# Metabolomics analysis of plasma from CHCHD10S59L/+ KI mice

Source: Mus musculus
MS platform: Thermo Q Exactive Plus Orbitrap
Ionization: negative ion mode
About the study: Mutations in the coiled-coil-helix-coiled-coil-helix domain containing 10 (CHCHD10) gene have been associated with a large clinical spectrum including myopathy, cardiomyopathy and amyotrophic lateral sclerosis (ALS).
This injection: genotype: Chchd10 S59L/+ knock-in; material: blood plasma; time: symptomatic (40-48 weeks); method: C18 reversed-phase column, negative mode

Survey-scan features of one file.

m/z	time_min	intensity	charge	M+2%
61.987	4.84	2.7e5	-	-
118.926	4.84	2.5e5	-	-
113.925	4.86	2.1e5	-	-
261.979	4.87	2.7e5	1	-
117.055	4.87	9.1e5	1	-
241.921	4.88	1.8e5	-	-
159.065	4.88	2.9e5	1	-
118.926	4.90	2.8e5	-	-
235.082	4.90	8.1e5	1	-
309.110	4.92	6.7e5	1	-
118.926	4.92	2.4e5	-	-
128.034	4.94	4.5e5	-	-
118.926	4.95	2.6e5	-	-
99.925	4.97	5.6e5	-	-
176.038	4.97	1.8e5	-	-
61.987	4.99	3.1e5	-	-
118.926	4.99	2.5e5	-	-
425.042	5.01	2.3e5	-	-
236.093	5.01	9.9e5	1	-
113.925	5.01	2.7e5	-	-
144.923	5.02	6.6e5	-	-
188.092	5.02	1.8e5	-	-
394.112	5.02	3.7e5	1	-
118.926	5.03	2.8e5	-	-
118.926	5.05	2.7e5	-	-
113.925	5.06	2.5e5	-	-
117.055	5.08	3.2e5	-	-
118.926	5.10	2.7e5	-	-
340.104	5.11	3.2e5	1	-
313.057	5.13	2.6e5	1	-
117.055	5.14	2.3e5	-	-
99.925	5.14	5.6e5	-	-
386.006	5.15	2.1e5	1	-
277.060	5.16	4.2e5	1	33
365.948	5.16	2.7e5	1	57
146.960	5.17	2.3e5	-	-
146.938	5.18	2.3e5	-	-
118.926	5.19	2.7e5	-	-
118.926	5.22	2.8e5	-	-
158.081	5.23	2.1e5	1	-
132.867	5.23	2.5e5	-	-
134.874	5.25	1.9e5	-	-
116.071	5.25	1.7e5	-	-
187.061	5.27	5.9e5	1	-
338.947	5.27	3.8e5	1	60
111.019	5.27	1.9e5	-	-
407.173	5.27	1.0e6	1	4
116.049	5.27	5.1e5	-	-
118.926	5.27	2.8e5	-	-
445.129	5.27	2.4e5	1	-
351.014	5.27	2.2e5	-	-
339.058	5.27	2.0e5	1	-
429.155	5.28	7.4e5	1	-
333.041	5.28	5.8e5	1	-
287.044	5.28	4.6e5	1	9
552.096	5.28	4.6e5	1	7
261.042	5.28	3.5e5	-	-
336.950	5.28	2.9e5	1	-
506.090	5.28	2.0e5	1	-
357.021	5.28	2.0e5	1	-
394.011	5.28	6.1e5	1	-
119.034	5.28	4.7e5	-	-
113.925	5.28	3.4e5	-	-
61.987	5.28	3.2e5	-	-
136.891	5.29	3.5e5	-	-
117.918	5.29	2.3e5	-	-
249.063	5.29	7.0e5	1	-
96.968	5.31	4.1e5	-	-
96.968	5.33	4.3e5	-	-
100.003	5.33	5.5e5	-	-
262.034	5.33	5.1e5	-	-
150.055	5.33	2.0e5	-	-
204.981	5.34	6.8e5	-	-
118.926	5.36	2.5e5	-	-
118.926	5.38	2.6e5	-	-
172.829	5.39	8.6e5	-	-
301.057	5.40	7.8e5	1	-
118.926	5.40	2.7e5	-	-
118.058	5.42	6.8e5	1	-
185.042	5.42	4.7e5	1	-
118.926	5.42	2.5e5	-	-
261.978	5.43	5.0e5	1	-
241.921	5.43	2.3e5	-	-
247.014	5.44	2.5e5	-	-
118.926	5.46	2.6e5	-	-
118.926	5.48	2.6e5	-	-
118.926	5.52	2.9e5	-	-
190.928	5.54	2.5e5	-	-
209.833	5.54	2.2e5	-	-
197.807	5.54	2.1e5	-	-
367.199	5.55	2.7e5	1	-
159.859	5.55	2.3e5	-	-
253.120	5.57	1.9e5	1	-
428.112	5.57	2.8e5	1	33
205.839	5.58	6.0e5	-	-
125.023	5.60	2.0e5	-	-
118.926	5.60	2.6e5	-	-
158.081	5.64	1.1e6	1	-
160.841	5.64	1.8e5	-	-
168.835	5.66	1.1e6	-	-
286.091	5.66	3.6e5	1	-
184.061	5.66	3.6e5	-	-
118.926	5.66	2.8e5	-	-
271.015	5.66	1.8e5	-	-
117.918	5.68	1.8e5	-	-
118.926	5.69	2.9e5	-	-
113.925	5.70	3.0e5	-	-
176.038	5.70	7.8e5	-	-
117.918	5.70	1.9e5	-	-
90.932	5.71	2.2e5	-	-
118.926	5.73	2.9e5	-	-
174.828	5.74	3.3e5	-	-
357.083	5.75	2.3e5	1	-
122.893	5.76	3.9e5	-	-
118.926	5.76	3.0e5	-	-
61.987	5.77	3.4e5	-	-
153.055	5.79	2.1e5	-	-
171.066	5.79	2.0e5	-	-
109.065	5.79	2.9e5	1	-
203.082	5.81	6.3e5	1	-
433.123	5.81	2.7e5	1	-
275.104	5.82	4.0e5	1	-
401.112	5.82	2.1e5	1	35
118.926	5.87	2.7e5	-	-
116.042	5.88	2.0e5	-	-
162.838	5.89	1.8e5	-	-
200.092	5.92	1.0e6	1	-
395.194	5.95	1.0e6	1	4
118.926	5.95	2.7e5	-	-
93.033	5.96	3.5e5	1	-
113.925	5.96	3.5e5	-	-
117.055	6.00	3.9e5	-	-
187.061	6.02	2.2e5	-	-
249.038	6.03	6.0e5	1	-
325.974	6.03	2.7e5	1	-
135.044	6.03	2.3e5	-	-
163.039	6.03	2.9e5	1	-
118.926	6.03	2.7e5	-	-
103.039	6.03	2.1e5	-	-
117.055	6.05	3.7e5	-	-
270.121	6.05	1.8e5	-	-
119.034	6.06	4.0e5	-	-
117.918	6.06	2.2e5	-	-
173.081	6.07	1.9e5	-	-
102.956	6.07	6.4e5	-	-
231.932	6.07	5.0e5	-	-
186.113	6.07	4.0e5	-	-
248.961	6.07	3.8e5	-	-
180.972	6.07	2.5e5	-	-
187.097	6.07	2.3e5	-	-
248.961	6.09	2.9e5	-	-
248.961	6.11	3.3e5	-	-
187.097	6.11	3.2e5	-	-
187.941	6.11	2.1e5	-	-
118.926	6.12	2.8e5	-	-
382.101	6.14	2.2e5	1	-
118.926	6.16	2.7e5	-	-
270.121	6.21	2.2e5	1	-
118.926	6.22	2.9e5	-	-
295.140	6.23	2.0e5	1	-
101.060	6.24	4.4e5	-	-
168.066	6.25	2.4e5	-	-
131.070	6.25	2.3e5	-	-
204.981	6.26	3.2e5	-	-
289.974	6.27	3.1e5	-	-
118.926	6.27	3.0e5	-	-
229.003	6.27	1.9e5	-	-
259.130	6.28	4.7e5	-	-
202.108	6.29	4.5e5	1	-
167.032	6.31	8.4e5	1	-
274.003	6.32	2.7e5	1	-
118.926	6.32	2.8e5	-	-
118.926	6.34	3.0e5	-	-
226.069	6.36	1.7e5	-	-
118.926	6.39	2.9e5	-	-
144.045	6.39	5.0e5	-	-
61.987	6.39	3.0e5	-	-
276.157	6.40	2.8e5	-	-
224.056	6.41	1.8e5	-	-
262.141	6.41	1.7e5	-	-
118.926	6.44	3.1e5	-	-
102.956	6.44	2.4e5	-	-
169.013	6.44	3.1e5	1	-
160.040	6.47	1.7e5	-	-
118.926	6.48	2.8e5	-	-
128.034	6.49	3.8e5	1	-
281.112	6.49	2.3e5	-	-
118.926	6.50	2.7e5	-	-
222.077	6.52	9.7e5	1	-
219.087	6.52	7.5e5	1	-
118.926	6.53	2.7e5	-	-
156.066	6.55	1.9e5	-	-
308.078	6.57	2.9e5	1	-
226.070	6.58	8.0e5	1	-
337.145	6.60	4.7e5	1	-
118.926	6.61	2.9e5	-	-
244.029	6.61	2.1e5	1	-
174.022	6.61	9.6e5	-	-
99.925	6.65	7.5e5	-	-
118.926	6.65	2.7e5	-	-
